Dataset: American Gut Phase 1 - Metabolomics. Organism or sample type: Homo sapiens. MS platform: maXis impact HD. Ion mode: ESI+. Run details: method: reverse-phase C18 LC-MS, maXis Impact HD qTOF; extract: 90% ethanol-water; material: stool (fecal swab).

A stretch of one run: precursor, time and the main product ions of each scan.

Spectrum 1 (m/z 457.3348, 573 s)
455.3329: I = 100, 289.1496: I = 61, 180.0938: I = 31, 402.2234: I = 30, 127.0367: I = 26, 387.2277: I = 26, 371.1662: I = 25, 168.0945: I = 23,
455.0974: I = 23, 98.9725: I = 22, 231.0975: I = 22, 413.3530: I = 22, 455.1869: I = 22, 311.3031: I = 20, 287.9631: I = 19, 80.9447: I = 16,
205.1158: I = 16

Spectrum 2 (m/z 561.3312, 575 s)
559.3817: I = 100, 282.2804: I = 33, 559.5117: I = 24, 124.0853: I = 17, 310.3066: I = 13, 559.2643: I = 7, 84.0427: I = 6, 291.1649: I = 6,
130.0621: I = 6, 536.8712: I = 6, 232.1621: I = 6, 544.3358: I = 5, 541.3793: I = 5, 395.7863: I = 5, 473.2780: I = 5, 109.0956: I = 5,
469.2940: I = 5, 503.3074: I = 5, 544.4813: I = 5, 166.0918: I = 5, 387.2719: I = 5, 547.3357: I = 5, 559.1365: I = 5, 559.8001: I = 5,
87.0449: I = 5, 283.2447: I = 5, 458.2809: I = 4, 468.1471: I = 4

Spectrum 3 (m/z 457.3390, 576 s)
455.3228: I = 100, 168.1119: I = 82, 303.1163: I = 71, 436.9731: I = 71, 161.1405: I = 64, 83.0850: I = 62, 455.1970: I = 56, 135.1007: I = 51,
317.1059: I = 51, 215.8328: I = 49, 320.1830: I = 44, 276.2772: I = 38

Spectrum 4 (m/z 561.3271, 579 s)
561.3244: I = 100, 559.3815: I = 76, 559.5165: I = 26, 310.3134: I = 14, 283.2659: I = 10, 457.2708: I = 10, 282.2830: I = 9, 125.0736: I = 8,
339.1574: I = 6, 352.7446: I = 6, 558.4333: I = 6, 469.3250: I = 6, 127.0678: I = 6, 212.1951: I = 6, 435.3683: I = 6, 202.1191: I = 5,
309.2780: I = 5, 535.2614: I = 5, 516.3105: I = 5, 131.0691: I = 5, 390.2984: I = 5, 305.2449: I = 4, 87.0451: I = 4, 486.4238: I = 4,
558.3744: I = 4, 495.3009: I = 4, 558.5031: I = 4, 308.3006: I = 4

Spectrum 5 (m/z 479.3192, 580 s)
479.3232: I = 100, 98.9828: I = 44, 267.1692: I = 15, 311.1401: I = 9, 193.0952: I = 8, 435.3456: I = 7, 116.9946: I = 7, 194.1158: I = 6,
268.1737: I = 6, 176.0277: I = 6, 465.3635: I = 5, 435.3912: I = 5, 303.3133: I = 4, 437.3737: I = 4, 115.0679: I = 4, 356.3226: I = 4,
437.0918: I = 3, 282.0318: I = 3, 313.2112: I = 3, 459.2671: I = 3, 83.0875: I = 3, 343.1966: I = 3, 421.2458: I = 3, 95.0829: I = 3,
183.1676: I = 3, 190.8915: I = 3, 471.8811: I = 3, 337.2444: I = 3

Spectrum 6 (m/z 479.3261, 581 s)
479.3278: I = 100, 98.9839: I = 47, 435.3528: I = 13, 436.3665: I = 11, 116.9919: I = 8, 267.1695: I = 7, 166.1021: I = 7, 173.1406: I = 6,
268.1729: I = 6, 311.3039: I = 6, 124.9357: I = 6, 121.0974: I = 5, 185.1183: I = 4, 432.3585: I = 4, 308.8138: I = 4, 117.0897: I = 4,
133.1021: I = 3, 283.1759: I = 3, 142.9465: I = 3, 369.3027: I = 3, 377.2976: I = 3, 380.8781: I = 3, 85.1000: I = 3, 245.9900: I = 3,
477.3086: I = 3, 269.0073: I = 3, 386.8094: I = 3, 476.3763: I = 3

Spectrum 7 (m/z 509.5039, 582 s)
254.2510: I = 100, 282.2776: I = 78, 509.5059: I = 72, 281.2973: I = 27, 271.2685: I = 22, 253.2678: I = 19, 283.2802: I = 19, 310.3084: I = 15,
299.3154: I = 12, 255.2595: I = 9, 506.5629: I = 8, 489.8264: I = 7, 507.3199: I = 7, 283.1727: I = 7, 230.1600: I = 7, 300.3053: I = 7,
465.3815: I = 7, 115.0757: I = 6, 159.0832: I = 6, 506.0405: I = 6, 140.0758: I = 6, 309.3363: I = 6, 157.1232: I = 6, 328.3475: I = 6,
167.1276: I = 6, 227.2037: I = 5, 228.1349: I = 5, 243.2416: I = 5

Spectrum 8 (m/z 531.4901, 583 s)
531.4840: I = 100, 529.4185: I = 13, 485.3083: I = 10, 282.2733: I = 10, 417.4109: I = 10, 347.1783: I = 8, 284.2627: I = 8, 514.9520: I = 8,
120.0780: I = 8, 319.1259: I = 7, 250.2444: I = 7, 123.0761: I = 7, 82.9465: I = 7, 206.0842: I = 7, 227.2006: I = 7, 274.8045: I = 6,
91.0538: I = 6, 296.7969: I = 5, 247.2433: I = 5, 121.0987: I = 5, 352.3560: I = 5, 451.1209: I = 5, 262.9981: I = 4, 529.3685: I = 4,
513.3007: I = 4, 529.3353: I = 4

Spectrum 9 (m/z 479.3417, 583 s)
98.9840: I = 100, 311.1361: I = 27, 124.9371: I = 21, 436.3596: I = 20, 435.3584: I = 18, 116.9972: I = 17, 267.1688: I = 16, 419.2469: I = 13,
465.2462: I = 13, 87.0426: I = 12, 177.1038: I = 11, 310.9970: I = 11, 167.0621: I = 9, 288.7794: I = 9, 313.2167: I = 9, 460.2093: I = 9,
465.3736: I = 8, 227.1745: I = 8, 477.3092: I = 8, 309.2969: I = 7, 359.2238: I = 7, 439.3147: I = 7, 477.2641: I = 6, 476.3614: I = 6,
393.2195: I = 6

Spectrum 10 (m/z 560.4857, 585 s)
255.2279: I = 100, 227.2015: I = 65, 515.3275: I = 52, 282.2792: I = 41, 228.2136: I = 33, 124.0858: I = 28, 310.2942: I = 25, 157.1295: I = 21,
175.1347: I = 21, 557.9077: I = 21, 557.3853: I = 21, 150.1376: I = 20, 256.2330: I = 20, 301.0606: I = 20, 516.3358: I = 20, 529.7371: I = 20,
465.2901: I = 19, 511.4366: I = 19, 209.2336: I = 18, 124.0672: I = 18, 283.2685: I = 18, 558.9003: I = 18, 126.0603: I = 17, 219.9922: I = 17,
124.1210: I = 17, 333.1466: I = 17, 427.2477: I = 15, 481.3362: I = 15

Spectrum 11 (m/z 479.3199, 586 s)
479.3254: I = 100, 98.9832: I = 27, 311.1378: I = 13, 124.9364: I = 10, 267.1759: I = 9, 116.9940: I = 8, 477.3034: I = 7, 435.3555: I = 6,
302.1273: I = 5, 124.0761: I = 5, 436.3728: I = 4, 344.8035: I = 4, 213.2428: I = 4, 196.9957: I = 3, 419.2083: I = 3, 235.1332: I = 3,
365.1717: I = 3, 381.3493: I = 3, 476.3741: I = 3, 231.1699: I = 3, 243.1517: I = 3, 240.9678: I = 3, 363.3710: I = 3, 406.2404: I = 3,
420.2526: I = 2, 461.2777: I = 2, 167.0648: I = 2

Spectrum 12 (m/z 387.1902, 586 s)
387.1960: I = 100, 385.2550: I = 25, 341.1962: I = 16, 305.0001: I = 9, 327.2190: I = 7, 98.9176: I = 6, 109.0633: I = 6, 341.1458: I = 5
